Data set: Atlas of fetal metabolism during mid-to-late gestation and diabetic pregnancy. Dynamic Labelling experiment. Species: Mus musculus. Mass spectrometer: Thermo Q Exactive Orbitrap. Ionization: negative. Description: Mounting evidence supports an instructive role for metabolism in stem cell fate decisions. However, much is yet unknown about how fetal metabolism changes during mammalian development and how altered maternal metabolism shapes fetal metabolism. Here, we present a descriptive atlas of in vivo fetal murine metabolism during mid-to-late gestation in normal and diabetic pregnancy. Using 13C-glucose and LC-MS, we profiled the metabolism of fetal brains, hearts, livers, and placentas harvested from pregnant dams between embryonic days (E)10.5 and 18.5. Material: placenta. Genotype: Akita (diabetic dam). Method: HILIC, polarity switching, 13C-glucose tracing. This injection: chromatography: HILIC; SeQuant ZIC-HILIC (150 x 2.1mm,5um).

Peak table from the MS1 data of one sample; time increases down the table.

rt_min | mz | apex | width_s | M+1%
9.53 | 309.506 | 1.4e5 | 14 | -
9.53 | 188.938 | 9.0e4 | 48 | -
9.53 | 281.004 | 8.7e4 | 17 | -
9.53 | 620.018 | 5.9e4 | 14 | -
9.53 | 338.065 | 5.1e4 | 17 | -
9.53 | 234.920 | 3.0e4 | 14 | -
9.53 | 237.931 | 2.0e4 | 37 | -
9.53 | 118.050 | 1.9e4 | 72 | -
9.53 | 400.867 | 1.9e4 | 14 | -
9.53 | 377.982 | 1.7e4 | 17 | -
9.53 | 226.995 | 1.3e4 | 14 | -
9.59 | 162.959 | 1.2e5 | 45 | -
9.59 | 173.956 | 9.8e4 | 21 | -
9.59 | 155.946 | 7.1e4 | 24 | 20
9.59 | 174.953 | 6.3e4 | 21 | -
9.59 | 274.140 | 5.5e4 | 17 | -
9.59 | 204.912 | 5.3e4 | 58 | -
9.59 | 156.943 | 5.3e4 | 17 | -
9.59 | 244.905 | 5.0e4 | 52 | -
9.59 | 233.923 | 5.0e4 | 21 | -
9.59 | 294.903 | 4.7e4 | 41 | -
9.59 | 334.895 | 4.2e4 | 24 | -
9.59 | 292.891 | 3.9e4 | 21 | -
9.59 | 277.924 | 2.9e4 | 41 | -
9.59 | 320.894 | 2.9e4 | 24 | -
9.59 | 280.902 | 2.7e4 | 27 | -
9.59 | 268.924 | 2.0e4 | 41 | -
9.59 | 229.046 | 1.9e4 | 14 | -
9.59 | 868.291 | 1.7e4 | 34 | -
9.59 | 178.933 | 1.4e4 | 14 | -
9.59 | 260.928 | 1.4e4 | 17 | -
9.59 | 280.881 | 1.1e4 | 14 | -
9.65 | 402.009 | 1.5e5 | 21 | -
9.65 | 206.966 | 9.9e4 | 17 | -
9.65 | 228.948 | 4.1e4 | 14 | -
9.65 | 171.959 | 2.5e4 | 51 | -
9.65 | 117.927 | 1.3e4 | 21 | -
9.71 | 236.022 | 1.9e5 | 13 | -
9.71 | 285.072 | 1.8e5 | 13 | -
9.71 | 210.971 | 1.2e5 | 24 | -
9.71 | 287.953 | 6.4e4 | 21 | -
9.71 | 366.925 | 6.2e4 | 24 | -
9.71 | 270.938 | 5.2e4 | 24 | -
9.71 | 138.986 | 4.6e4 | 27 | -
9.71 | 289.948 | 2.7e4 | 14 | -
9.77 | 187.994 | 2.0e5 | 17 | -
9.77 | 366.935 | 1.9e5 | 10 | -
9.77 | 282.952 | 1.1e5 | 10 | -
9.77 | 478.086 | 6.7e4 | 13 | -
9.77 | 204.998 | 5.6e4 | 17 | -
9.77 | 105.018 | 5.0e4 | 24 | -
9.77 | 116.981 | 3.1e4 | 20 | -
9.77 | 767.243 | 2.5e4 | 34 | -
9.77 | 244.951 | 2.4e4 | 17 | -
9.77 | 215.055 | 2.1e4 | 81 | -
9.77 | 125.059 | 1.6e4 | 591 | -
9.82 | 306.075 | 1.9e5 | 20 | 18
9.82 | 338.047 | 1.9e5 | 13 | -
9.82 | 293.533 | 1.8e5 | 17 | 19
9.82 | 677.088 | 1.8e5 | 20 | 30
9.82 | 775.056 | 1.3e5 | 17 | 23
9.82 | 649.098 | 9.8e4 | 13 | -
9.82 | 138.969 | 8.8e4 | 17 | -
9.82 | 291.082 | 8.7e4 | 17 | -
9.82 | 296.063 | 7.7e4 | 13 | -
9.82 | 318.093 | 6.4e4 | 17 | -
9.82 | 797.038 | 6.3e4 | 17 | -
9.82 | 162.956 | 5.8e4 | 17 | -
9.82 | 671.079 | 5.5e4 | 13 | -
9.82 | 313.003 | 5.3e4 | 54 | -
9.82 | 254.077 | 5.1e4 | 13 | -
9.82 | 693.063 | 4.1e4 | 17 | -
9.82 | 610.054 | 3.9e4 | 17 | -
9.82 | 699.071 | 3.8e4 | 17 | -
9.82 | 326.042 | 3.6e4 | 20 | -
9.82 | 143.045 | 3.6e4 | 13 | -
9.82 | 398.015 | 3.2e4 | 17 | -
9.82 | 476.070 | 2.9e4 | 13 | -
9.82 | 236.987 | 2.1e4 | 17 | -
9.82 | 343.063 | 2.0e4 | 41 | -
9.82 | 216.088 | 1.7e4 | 102 | -
9.82 | 192.022 | 1.7e4 | 17 | -
9.82 | 291.199 | 1.6e4 | 37 | -
9.82 | 74.989 | 1.6e4 | 728 | -
9.82 | 168.081 | 1.2e4 | 34 | -
9.87 | 98.963 | 1.2e5 | 17 | -
9.87 | 275.087 | 1.1e5 | 13 | -
9.87 | 96.955 | 6.9e4 | 10 | -
9.87 | 96.962 | 6.6e4 | 17 | -
9.87 | 308.047 | 5.3e4 | 17 | -
9.87 | 134.915 | 5.3e4 | 17 | -
9.87 | 819.020 | 4.1e4 | 17 | -
9.87 | 155.045 | 3.9e4 | 10 | -
9.87 | 254.990 | 3.6e4 | 13 | -
9.87 | 390.980 | 3.2e4 | 17 | -
9.87 | 925.233 | 3.2e4 | 13 | -
9.87 | 482.260 | 2.7e4 | 13 | -
9.87 | 152.985 | 2.5e4 | 20 | -
9.87 | 240.879 | 2.4e4 | 17 | -
9.87 | 148.951 | 2.3e4 | 899 | -
9.87 | 145.122 | 2.3e4 | 929 | -
9.87 | 380.014 | 2.2e4 | 13 | -
9.87 | 200.985 | 1.9e4 | 20 | -
9.87 | 224.082 | 1.4e4 | 490 | -
9.93 | 158.933 | 1.8e5 | 24 | -
9.93 | 260.872 | 1.5e5 | 17 | -
9.93 | 270.925 | 1.4e5 | 17 | -
9.93 | 224.905 | 1.2e5 | 24 | -
9.93 | 319.565 | 1.0e5 | 17 | -
9.93 | 97.958 | 1.0e5 | 17 | -
9.93 | 238.890 | 1.0e5 | 17 | -
9.93 | 96.962 | 9.5e4 | 13 | -
9.93 | 243.061 | 7.4e4 | 13 | -
9.93 | 218.904 | 6.5e4 | 17 | -
9.93 | 218.943 | 4.7e4 | 17 | -
9.93 | 232.882 | 4.4e4 | 13 | -
9.93 | 395.086 | 4.2e4 | 17 | -
9.93 | 236.911 | 3.7e4 | 24 | -
9.93 | 238.900 | 3.3e4 | 27 | -
9.93 | 120.936 | 2.8e4 | 17 | -
9.93 | 276.846 | 2.6e4 | 13 | -
9.93 | 260.882 | 2.6e4 | 24 | -
9.93 | 300.865 | 2.5e4 | 17 | -
9.93 | 139.039 | 1.7e4 | 24 | -
9.98 | 229.046 | 9.7e4 | 10 | -
9.98 | 247.056 | 9.2e4 | 10 | -
9.98 | 273.037 | 5.7e4 | 13 | -
9.98 | 264.898 | 5.1e4 | 24 | -
9.98 | 175.997 | 4.7e4 | 13 | -
9.98 | 258.893 | 3.4e4 | 24 | -
9.98 | 849.247 | 2.6e4 | 17 | -
9.98 | 330.870 | 2.4e4 | 20 | -
10.04 | 205.034 | 4.9e4 | 37 | -
10.10 | 173.956 | 1.5e5 | 35 | 14
10.10 | 155.946 | 1.1e5 | 31 | -
10.10 | 174.953 | 9.9e4 | 31 | -
10.10 | 124.006 | 7.9e4 | 34 | -
10.10 | 292.891 | 6.3e4 | 31 | -
10.10 | 233.923 | 5.6e4 | 34 | -
10.10 | 234.921 | 3.4e4 | 31 | -
10.10 | 198.935 | 2.3e4 | 150 | -
10.10 | 158.943 | 2.2e4 | 157 | -
10.10 | 136.935 | 1.4e4 | 31 | -
10.10 | 236.920 | 1.2e4 | 147 | -
10.10 | 280.881 | 1.0e4 | 28 | -
10.10 | 166.046 | 8.7e3 | 17 | -
10.15 | 224.915 | 6.0e4 | 174 | -
10.15 | 463.965 | 5.6e4 | 14 | -
10.15 | 166.974 | 3.6e4 | 37 | -
10.15 | 929.297 | 3.5e4 | 31 | 39
10.15 | 264.908 | 2.6e4 | 173 | -
10.15 | 307.150 | 1.9e4 | 31 | -
10.15 | 258.903 | 1.8e4 | 28 | -
10.15 | 196.928 | 1.5e4 | 31 | -
10.15 | 167.943 | 1.2e4 | 28 | -
10.21 | 156.943 | 7.0e4 | 34 | -
10.21 | 275.017 | 7.0e4 | 17 | -
10.21 | 336.015 | 5.4e4 | 17 | -
10.21 | 132.922 | 4.4e4 | 407 | -
10.21 | 118.049 | 1.9e4 | 38 | -
10.21 | 293.890 | 1.4e4 | 24 | -
10.21 | 240.889 | 1.3e4 | 24 | -
10.21 | 440.858 | 1.1e4 | 24 | -
10.21 | 116.919 | 1.0e4 | 21 | -
10.27 | 989.318 | 5.5e4 | 21 | 34
10.27 | 625.184 | 4.9e4 | 18 | -
10.27 | 203.056 | 1.3e4 | 28 | -
10.27 | 131.070 | 1.2e4 | 34 | -
10.27 | 422.842 | 1.1e4 | 65 | -
10.27 | 313.930 | 1.0e4 | 21 | -
10.27 | 281.150 | 9.5e3 | 28 | -
10.33 | 610.088 | 1.6e5 | 14 | -
10.33 | 607.078 | 1.1e5 | 14 | -
10.33 | 648.032 | 1.0e5 | 18 | -
10.33 | 286.911 | 5.8e4 | 21 | -
10.33 | 220.504 | 5.5e4 | 14 | -
10.33 | 210.930 | 5.2e4 | 24 | -
10.33 | 670.014 | 4.6e4 | 14 | -
10.33 | 362.050 | 4.0e4 | 18 | -
10.33 | 691.995 | 2.3e4 | 14 | -
10.33 | 396.864 | 1.4e4 | 34 | -
10.33 | 93.008 | 1.2e4 | 34 | -
10.33 | 240.143 | 1.2e4 | 31 | -
10.33 | 115.050 | 1.1e4 | 28 | -
10.33 | 141.054 | 9.9e3 | 41 | -
10.33 | 122.906 | 8.2e3 | 28 | -
10.39 | 85.028 | 2.1e5 | 31 | 9
10.39 | 526.923 | 1.6e5 | 14 | -
10.39 | 208.933 | 1.1e5 | 24 | -
10.39 | 290.967 | 1.1e5 | 14 | -
10.39 | 548.905 | 7.2e4 | 14 | -
10.39 | 336.897 | 5.2e4 | 180 | -
10.39 | 463.997 | 4.3e4 | 18 | -
10.39 | 323.027 | 4.2e4 | 14 | -
10.39 | 350.859 | 3.9e4 | 21 | -
10.39 | 570.887 | 3.6e4 | 14 | -
10.39 | 211.000 | 3.6e4 | 17 | -
10.39 | 288.908 | 2.8e4 | 21 | -
10.39 | 136.039 | 1.2e4 | 35 | -
10.39 | 231.991 | 1.1e4 | 31 | -
10.39 | 386.181 | 1.1e4 | 68 | -
10.39 | 268.901 | 9.4e3 | 14 | -
10.39 | 286.012 | 8.7e3 | 28 | -
10.45 | 189.039 | 2.4e4 | 14 | -
10.45 | 335.901 | 1.7e4 | 170 | -
10.51 | 356.386 | 8.9e4 | 14 | -
10.51 | 117.054 | 1.1e4 | 34 | -
10.51 | 234.932 | 1.1e4 | 31 | -
10.56 | 162.892 | 5.9e4 | 30 | -
10.56 | 304.060 | 4.4e4 | 20 | -
10.56 | 159.892 | 3.3e4 | 34 | -
10.56 | 156.893 | 3.0e4 | 37 | -
10.56 | 183.966 | 2.0e4 | 926 | -
10.56 | 161.893 | 2.0e4 | 34 | -
10.56 | 162.956 | 1.8e4 | 34 | -
10.56 | 164.894 | 1.7e4 | 34 | -
10.56 | 545.170 | 1.4e4 | 27 | -
10.56 | 205.159 | 1.3e4 | 489 | -
10.56 | 329.895 | 1.2e4 | 163 | -
10.56 | 109.028 | 1.1e4 | 163 | -
10.56 | 231.005 | 1.1e4 | 112 | -
10.56 | 153.091 | 9.8e3 | 100 | -
10.62 | 147.028 | 1.6e5 | 17 | -
10.62 | 372.969 | 1.6e5 | 13 | -
10.62 | 293.996 | 1.6e5 | 13 | -
10.62 | 405.027 | 1.2e5 | 13 | -
10.62 | 130.997 | 1.0e5 | 13 | -
10.62 | 340.946 | 8.2e4 | 13 | -
10.62 | 230.985 | 8.0e4 | 17 | -
10.62 | 274.975 | 7.8e4 | 13 | -
10.62 | 217.015 | 7.7e4 | 13 | -
10.62 | 402.010 | 7.4e4 | 17 | -
10.62 | 154.997 | 6.5e4 | 13 | -
10.62 | 169.010 | 5.9e4 | 13 | -
10.62 | 503.957 | 5.7e4 | 17 | -
10.62 | 332.959 | 4.3e4 | 13 | -
10.62 | 148.982 | 3.8e4 | 13 | -
10.62 | 160.891 | 3.6e4 | 34 | -
10.62 | 371.973 | 3.5e4 | 13 | -
10.62 | 380.939 | 3.2e4 | 13 | -
10.62 | 354.941 | 2.5e4 | 13 | -
10.62 | 446.911 | 2.4e4 | 13 | -
10.62 | 158.892 | 2.1e4 | 30 | -
10.62 | 114.935 | 1.9e4 | 255 | -
10.62 | 199.133 | 1.8e4 | 582 | -
10.62 | 393.955 | 1.5e4 | 136 | -
10.62 | 103.039 | 1.5e4 | 150 | -
10.62 | 220.917 | 1.5e4 | 136 | -
10.62 | 291.199 | 1.3e4 | 139 | -
10.62 | 183.101 | 1.3e4 | 393 | -
10.62 | 116.078 | 1.3e4 | 213 | -
10.62 | 125.899 | 1.1e4 | 37 | -
10.67 | 175.023 | 1.2e5 | 17 | -
10.67 | 157.013 | 7.2e4 | 17 | -
10.67 | 386.032 | 3.9e4 | 13 | -
10.67 | 250.957 | 3.9e4 | 13 | -
10.67 | 205.034 | 3.2e4 | 13 | -
10.67 | 145.982 | 1.2e4 | 185 | -
10.67 | 140.034 | 1.0e4 | 27 | -
10.67 | 122.031 | 9.9e3 | 55 | -
10.73 | 135.080 | 1.1e4 | 30 | -
10.78 | 304.078 | 1.2e5 | 13 | -
10.78 | 740.185 | 8.0e4 | 13 | -
10.78 | 260.892 | 7.7e4 | 17 | -
10.78 | 134.893 | 7.2e4 | 37 | -
10.78 | 259.022 | 6.4e4 | 24 | -
10.78 | 286.067 | 6.1e4 | 13 | -
10.78 | 238.909 | 5.5e4 | 17 | -
10.78 | 168.989 | 5.3e4 | 17 | -
10.78 | 366.989 | 4.1e4 | 14 | -
10.78 | 363.980 | 3.2e4 | 17 | -
10.78 | 354.894 | 3.1e4 | 14 | -
10.78 | 344.004 | 3.0e4 | 17 | -
10.78 | 220.899 | 2.9e4 | 17 | -
10.78 | 242.872 | 2.6e4 | 40 | -
10.78 | 136.890 | 2.4e4 | 37 | -
10.78 | 241.011 | 2.2e4 | 23 | -
10.78 | 171.999 | 1.4e4 | 24 | -
10.78 | 246.897 | 1.0e4 | 20 | -
10.84 | 166.974 | 8.0e4 | 20 | -
10.84 | 240.870 | 7.9e4 | 40 | -
10.84 | 208.933 | 7.4e4 | 24 | -
10.84 | 286.933 | 5.7e4 | 20 | -
10.84 | 234.871 | 4.8e4 | 24 | -
10.84 | 238.869 | 4.6e4 | 44 | -
10.84 | 237.870 | 4.6e4 | 44 | -
10.84 | 286.911 | 3.9e4 | 20 | -
10.84 | 239.870 | 2.9e4 | 40 | -
10.84 | 308.915 | 2.8e4 | 24 | -
10.84 | 236.869 | 2.6e4 | 37 | -
10.84 | 615.090 | 2.1e4 | 20 | -
10.84 | 288.908 | 2.0e4 | 20 | -
10.84 | 71.012 | 1.9e4 | 103 | -
10.84 | 194.913 | 1.8e4 | 45 | -
10.84 | 370.870 | 1.5e4 | 126 | -
10.84 | 264.160 | 1.0e4 | 51 | -
10.89 | 330.897 | 1.6e4 | 17 | -
10.95 | 145.013 | 1.2e4 | 14 | -
11.01 | 368.998 | 4.8e4 | 17 | -
11.01 | 282.910 | 1.5e4 | 346 | -
11.01 | 239.059 | 1.1e4 | 72 | -
11.06 | 201.134 | 1.4e5 | 21 | -
11.06 | 308.057 | 1.0e4 | 52 | -
11.06 | 136.990 | 9.6e3 | 17 | -
11.13 | 350.869 | 3.8e4 | 132 | -
11.13 | 360.887 | 3.4e4 | 359 | -
11.13 | 416.841 | 2.5e4 | 176 | -
11.13 | 178.933 | 2.3e4 | 498 | -
11.13 | 304.900 | 2.1e4 | 112 | -
11.13 | 240.889 | 8.4e3 | 21 | -
11.18 | 334.895 | 1.1e5 | 138 | -
11.18 | 400.867 | 5.2e4 | 135 | -
11.18 | 253.905 | 1.5e4 | 129 | -
11.18 | 238.928 | 1.0e4 | 109 | -
11.24 | 237.931 | 4.1e4 | 326 | -
11.24 | 216.134 | 1.9e4 | 17 | -
11.24 | 116.923 | 1.7e4 | 41 | -
11.24 | 322.884 | 9.3e3 | 85 | -
11.24 | 442.834 | 9.0e3 | 17 | -
11.30 | 319.898 | 1.9e4 | 422 | -
11.30 | 161.092 | 1.3e4 | 24 | -
11.30 | 221.117 | 1.1e4 | 44 | -
11.30 | 142.040 | 9.9e3 | 75 | -
11.30 | 193.910 | 9.5e3 | 31 | -
11.30 | 242.103 | 8.4e3 | 28 | -
11.36 | 192.910 | 1.8e5 | 48 | -
11.36 | 196.902 | 1.5e5 | 48 | -
11.36 | 273.882 | 1.4e5 | 48 | -
11.36 | 442.015 | 1.4e5 | 17 | -
11.36 | 543.963 | 1.3e5 | 17 | -
11.36 | 350.859 | 8.5e4 | 48 | 29
11.36 | 565.945 | 8.0e4 | 17 | -
11.36 | 118.925 | 7.8e4 | 51 | -
11.36 | 176.894 | 7.5e4 | 51 | -
11.36 | 497.064 | 6.6e4 | 14 | -
11.36 | 99.924 | 6.5e4 | 55 | -
11.36 | 189.123 | 6.2e4 | 21 | -
11.36 | 274.880 | 5.9e4 | 48 | -
11.36 | 402.994 | 5.6e4 | 14 | -
11.36 | 587.927 | 5.0e4 | 17 | -
11.36 | 601.007 | 3.9e4 | 14 | -
11.36 | 136.942 | 3.5e4 | 99 | -
11.36 | 362.050 | 3.2e4 | 17 | -
11.36 | 178.902 | 2.2e4 | 45 | -
11.36 | 171.074 | 1.8e4 | 21 | -
11.36 | 899.287 | 1.8e4 | 14 | -
11.36 | 321.894 | 1.6e4 | 129 | -
11.36 | 175.024 | 1.4e4 | 34 | -
11.36 | 177.894 | 1.2e4 | 41 | -
11.36 | 155.045 | 9.4e3 | 31 | -
11.41 | 114.933 | 1.5e5 | 51 | -
11.41 | 270.888 | 4.1e4 | 48 | -
11.41 | 343.895 | 2.5e4 | 138 | -
11.41 | 177.902 | 2.0e4 | 45 | -
11.41 | 138.909 | 1.4e4 | 48 | -
11.41 | 244.874 | 1.3e4 | 31 | -
11.47 | 259.022 | 3.2e4 | 17 | -
11.47 | 426.858 | 1.3e4 | 163 | -
11.47 | 526.817 | 1.1e4 | 109 | -
11.47 | 286.012 | 9.9e3 | 45 | -
11.53 | 188.938 | 1.6e5 | 449 | -
11.53 | 237.098 | 1.9e4 | 17 | -
11.53 | 110.938 | 1.1e4 | 99 | -
11.53 | 369.887 | 1.1e4 | 68 | -
11.53 | 135.080 | 9.0e3 | 21 | -
11.53 | 419.857 | 9.0e3 | 41 | -
11.59 | 312.913 | 4.3e4 | 135 | -
11.59 | 144.974 | 2.7e4 | 122 | -
11.59 | 219.939 | 1.6e4 | 435 | -
11.59 | 438.864 | 1.3e4 | 109 | -
11.59 | 294.887 | 9.2e3 | 34 | -
11.59 | 136.990 | 8.7e3 | 17 | -
11.64 | 281.150 | 9.5e3 | 37 | -
11.64 | 139.075 | 9.1e3 | 41 | -
11.70 | 320.894 | 7.0e4 | 445 | -
11.70 | 198.953 | 6.1e4 | 786 | -
11.70 | 310.877 | 5.9e4 | 135 | -
11.70 | 171.959 | 4.2e4 | 346 | 21
11.70 | 184.966 | 2.3e4 | 559 | -
11.70 | 398.872 | 1.8e4 | 146 | -
11.70 | 440.858 | 1.5e4 | 116 | -
11.70 | 196.928 | 1.4e4 | 129 | -
11.70 | 221.117 | 9.0e3 | 20 | -
11.70 | 114.957 | 8.7e3 | 74 | -
11.76 | 244.905 | 8.6e4 | 399 | -
11.76 | 277.924 | 7.0e4 | 142 | -
11.76 | 128.070 | 5.4e4 | 20 | -
11.76 | 187.144 | 5.0e4 | 17 | -
11.76 | 286.924 | 1.7e4 | 167 | -
11.76 | 209.090 | 1.6e4 | 116 | -
11.76 | 359.869 | 1.3e4 | 112 | -
11.76 | 116.933 | 1.2e4 | 40 | -
11.76 | 177.894 | 1.0e4 | 17 | -
11.76 | 118.941 | 1.0e4 | 61 | -
11.76 | 260.128 | 9.8e3 | 51 | -
11.76 | 368.882 | 9.5e3 | 75 | -
11.76 | 226.108 | 9.3e3 | 20 | -
11.76 | 292.191 | 7.6e3 | 34 | -
11.81 | 206.949 | 7.0e4 | 389 | -
11.81 | 200.172 | 1.1e4 | 55 | -
